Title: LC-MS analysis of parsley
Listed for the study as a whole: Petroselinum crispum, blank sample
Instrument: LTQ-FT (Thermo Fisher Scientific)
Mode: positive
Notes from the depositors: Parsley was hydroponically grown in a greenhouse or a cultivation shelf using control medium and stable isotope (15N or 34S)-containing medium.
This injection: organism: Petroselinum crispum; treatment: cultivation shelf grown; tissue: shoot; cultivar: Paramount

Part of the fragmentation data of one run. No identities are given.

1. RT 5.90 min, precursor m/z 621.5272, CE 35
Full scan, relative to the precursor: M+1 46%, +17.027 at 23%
peaks = [(308.7398, 41), (367.0601, 40), (370.1138, 62), (371.3609, 79), (447.3550, 41), (547.8903, 54), (574.9764, 55), (576.9421, 41), (580.1031, 100), (585.6496, 46), (603.7688, 54)]

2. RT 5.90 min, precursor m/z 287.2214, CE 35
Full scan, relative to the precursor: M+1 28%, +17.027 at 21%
peaks = [(153.0513, 22), (159.1106, 14), (163.1700, 15), (169.1442, 12), (188.2041, 9), (188.8410, 7), (199.0948, 14), (210.8478, 7), (215.1793, 12), (223.0510, 7), (225.0816, 19), (241.9675, 9), (245.2753, 6), (246.1677, 28), (246.9518, 6), (265.9407, 20), (269.1282, 100)]

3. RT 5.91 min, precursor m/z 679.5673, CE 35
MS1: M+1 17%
peaks = [(267.0800, 66), (370.3406, 87), (379.3560, 65), (573.9038, 100), (605.1523, 86), (621.6329, 93)]

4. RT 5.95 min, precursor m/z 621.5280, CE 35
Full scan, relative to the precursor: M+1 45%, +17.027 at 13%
peaks = [(233.1151, 47), (255.2415, 100), (313.1122, 51), (447.1400, 64), (474.5294, 47), (534.1208, 47), (576.3389, 58), (585.7426, 51)]

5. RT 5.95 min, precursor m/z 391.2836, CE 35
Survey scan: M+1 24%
peaks = [(148.9523, 100), (150.0530, 33), (166.9516, 20), (167.8749, 20), (252.1212, 5), (260.9658, 7), (279.2515, 4), (280.0082, 40), (287.8398, 11), (302.8054, 8), (347.3131, 15), (348.0027, 4), (348.7083, 5), (350.1326, 5), (352.0012, 7), (371.3452, 9), (374.2967, 5)]

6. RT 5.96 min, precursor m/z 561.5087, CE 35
peaks = [(311.2743, 92), (323.0443, 39), (369.2824, 100), (427.3846, 22), (502.5789, 25), (503.2792, 30), (552.3193, 28)]

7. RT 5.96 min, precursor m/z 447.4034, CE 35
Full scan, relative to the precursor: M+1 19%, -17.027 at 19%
peaks = [(174.0543, 34), (180.8733, 34), (197.0135, 26), (253.1651, 24), (255.1227, 20), (313.2612, 100), (371.3015, 23), (419.0476, 77), (428.9828, 48)]

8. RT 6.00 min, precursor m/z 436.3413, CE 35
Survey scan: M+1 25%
peaks = [(323.2851, 4), (331.1809, 5), (365.3947, 5), (380.8337, 4), (390.8405, 18), (392.1884, 100), (395.3902, 7), (418.9914, 7), (419.7107, 5), (422.1955, 6)]

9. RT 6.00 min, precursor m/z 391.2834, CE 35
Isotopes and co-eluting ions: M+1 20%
peaks = [(148.9189, 100), (150.0965, 49), (166.9838, 36), (235.1425, 9), (239.1435, 7), (272.8654, 6), (280.0601, 9), (286.1318, 5), (287.8860, 5), (288.7672, 16), (302.9531, 21), (347.0646, 5), (350.9319, 9), (355.3740, 9), (367.8253, 5), (374.0481, 14), (384.1892, 6)]

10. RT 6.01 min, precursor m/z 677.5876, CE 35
peaks = [(252.9471, 20), (368.9199, 57), (393.5941, 100), (658.8502, 27)]

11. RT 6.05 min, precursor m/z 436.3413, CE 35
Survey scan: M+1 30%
peaks = [(199.1794, 3), (377.6485, 4), (391.4324, 43), (392.2874, 100)]

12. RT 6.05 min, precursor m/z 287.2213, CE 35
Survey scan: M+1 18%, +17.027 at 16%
peaks = [(132.8498, 7), (135.0732, 14), (160.9099, 6), (172.9327, 6), (181.0079, 13), (187.1299, 8), (199.0181, 38), (224.8643, 22), (227.0901, 10), (231.1074, 6), (242.1785, 10), (244.1745, 10), (246.1007, 61), (259.2425, 9), (263.9962, 6), (268.2919, 41), (269.1937, 100), (275.1159, 9)]

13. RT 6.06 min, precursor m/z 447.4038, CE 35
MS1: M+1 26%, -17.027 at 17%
peaks = [(143.0519, 13), (255.2893, 54), (283.1594, 9), (299.2052, 21), (313.2922, 23), (405.8832, 16), (429.0677, 100), (431.0000, 10), (438.0068, 24)]

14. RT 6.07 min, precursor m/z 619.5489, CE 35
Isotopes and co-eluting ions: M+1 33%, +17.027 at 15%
peaks = [(311.3048, 48), (369.3674, 64), (601.3772, 100)]

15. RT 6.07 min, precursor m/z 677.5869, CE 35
peaks = [(368.9526, 91), (603.4866, 100)]

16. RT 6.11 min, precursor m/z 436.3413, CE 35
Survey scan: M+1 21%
peaks = [(191.0992, 3), (203.2109, 3), (207.2327, 5), (280.0425, 6), (309.2265, 5), (391.0181, 18), (392.1244, 100), (395.3937, 3), (420.1544, 4), (421.8844, 8)]

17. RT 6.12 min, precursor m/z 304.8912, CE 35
peaks = [(168.9259, 1), (173.1383, 2), (189.0904, 2), (193.2273, 2), (209.0334, 1), (218.2515, 1), (224.2355, 1), (238.1162, 2), (258.9308, 81), (262.0753, 1), (262.9501, 3), (263.8779, 100), (268.0601, 1), (276.7985, 15), (281.1084, 9), (281.8959, 11), (286.2616, 8), (287.1547, 5)]

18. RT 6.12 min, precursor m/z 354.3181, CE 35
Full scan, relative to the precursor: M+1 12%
peaks = [(259.1003, 1), (282.0084, 2), (308.1592, 5), (313.1934, 100), (331.1187, 54), (336.2226, 11), (345.3124, 2)]

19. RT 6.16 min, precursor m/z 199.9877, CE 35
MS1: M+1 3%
peaks = [(158.8524, 100), (182.0270, 2)]

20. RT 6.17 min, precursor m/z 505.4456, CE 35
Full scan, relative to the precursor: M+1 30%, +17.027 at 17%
peaks = [(255.0209, 63), (310.2907, 25), (311.3037, 62), (313.0617, 100), (371.3103, 26), (375.3364, 68), (447.1689, 41), (477.5227, 84), (485.3014, 23), (487.8095, 37), (491.1247, 28)]

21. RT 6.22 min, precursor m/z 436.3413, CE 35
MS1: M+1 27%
peaks = [(259.9793, 1), (279.3209, 1), (317.1866, 2), (391.0077, 100), (393.4788, 1), (395.4138, 1), (400.8393, 3), (416.0255, 2), (417.7816, 2), (419.2185, 4), (422.4773, 1)]

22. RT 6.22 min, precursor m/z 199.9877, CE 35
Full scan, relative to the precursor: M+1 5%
peaks = [(108.0700, 1), (158.9045, 100), (182.0925, 3)]

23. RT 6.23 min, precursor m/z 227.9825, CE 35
peaks = [(186.9339, 100)]

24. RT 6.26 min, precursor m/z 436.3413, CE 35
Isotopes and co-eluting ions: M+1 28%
peaks = [(279.0869, 3), (391.0537, 100), (394.7810, 1), (427.6657, 1)]

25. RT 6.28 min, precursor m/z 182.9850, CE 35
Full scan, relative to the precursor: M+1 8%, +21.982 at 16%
peaks = [(141.8252, 100), (159.7962, 1)]

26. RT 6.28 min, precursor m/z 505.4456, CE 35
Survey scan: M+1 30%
peaks = [(313.2018, 84), (346.7599, 20), (437.9571, 41), (459.4633, 22), (470.1772, 26), (475.5519, 28), (487.4921, 100), (491.3383, 47)]

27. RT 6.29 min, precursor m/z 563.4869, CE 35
peaks = [(255.2489, 27), (313.1655, 100), (324.3804, 73), (369.2142, 33), (371.2794, 30), (481.5661, 33), (495.8812, 24), (521.7853, 63), (531.1026, 64), (536.8026, 36)]

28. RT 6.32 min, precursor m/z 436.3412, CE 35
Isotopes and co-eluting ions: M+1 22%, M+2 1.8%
peaks = [(155.1341, 1), (318.3889, 1), (327.0900, 1), (391.0947, 100), (394.9370, 1)]

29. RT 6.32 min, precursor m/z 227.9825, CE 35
peaks = [(186.9829, 100), (209.2477, 4), (210.0778, 1)]

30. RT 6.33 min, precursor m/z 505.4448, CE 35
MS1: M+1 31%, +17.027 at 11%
peaks = [(255.0344, 100), (311.1835, 35), (460.3292, 35), (464.0716, 82), (477.8688, 35)]
